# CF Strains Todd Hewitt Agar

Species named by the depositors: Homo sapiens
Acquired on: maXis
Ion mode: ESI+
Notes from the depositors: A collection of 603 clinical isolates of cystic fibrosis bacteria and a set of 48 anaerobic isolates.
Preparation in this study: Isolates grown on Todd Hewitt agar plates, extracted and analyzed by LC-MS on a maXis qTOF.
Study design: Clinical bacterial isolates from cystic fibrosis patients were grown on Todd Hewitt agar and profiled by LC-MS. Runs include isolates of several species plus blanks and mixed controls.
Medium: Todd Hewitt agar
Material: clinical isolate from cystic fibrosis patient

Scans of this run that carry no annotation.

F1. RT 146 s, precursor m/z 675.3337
strong (>30%): 675.329 472.238
medium (5-30%): 244.127 203.096 332.152 483.253 242.130 84.082 183.117 383.086

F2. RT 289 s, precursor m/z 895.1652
strong (>30%): 344.181 345.185 244.130
medium (5-30%): 245.112 230.113 583.327 654.370 344.211 270.147 683.379

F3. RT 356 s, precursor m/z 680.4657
strong (>30%): 680.461
medium (5-30%): 437.194 135.004 430.181 262.146 364.368 535.033 416.471 353.122 136.064

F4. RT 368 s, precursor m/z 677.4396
strong (>30%): 437.192
medium (5-30%): 677.435 437.256 584.250 271.219 376.195 274.108 397.106 345.195 438.279

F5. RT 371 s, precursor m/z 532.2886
strong (>30%): 437.193 438.195
medium (5-30%): 439.200 440.208 437.264 242.927 299.166 164.932 245.109 295.054

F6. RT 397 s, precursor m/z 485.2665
strong (>30%): 445.231
medium (5-30%): 427.219 325.271 461.194 446.234 365.261 164.006 470.260 445.299 211.078

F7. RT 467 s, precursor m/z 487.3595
strong (>30%): 487.360
medium (5-30%): 339.011 149.007 249.119 343.119 110.071 280.840 111.120 285.057 280.294

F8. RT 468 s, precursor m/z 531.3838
strong (>30%): 531.389
medium (5-30%): 248.125 487.323 390.939 191.026 318.234 371.276 485.227 284.289 373.171

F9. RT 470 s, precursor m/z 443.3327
strong (>30%): 443.329
medium (5-30%): 301.291 85.085 197.060 102.091 341.317 432.216 284.267 300.288 440.421

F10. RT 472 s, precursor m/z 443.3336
strong (>30%): 443.333
medium (5-30%): 229.015 283.271 102.091 140.069 233.802 385.358 374.124 86.097 300.298

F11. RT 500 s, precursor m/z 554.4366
strong (>30%): 340.318 284.269
medium (5-30%): 341.328 102.089 123.119 234.773 554.442 103.094 366.338 167.214

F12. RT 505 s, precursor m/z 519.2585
strong (>30%): 519.257
medium (5-30%): 517.291 363.170 163.017 511.191 191.026 516.352 225.142 399.073 230.190
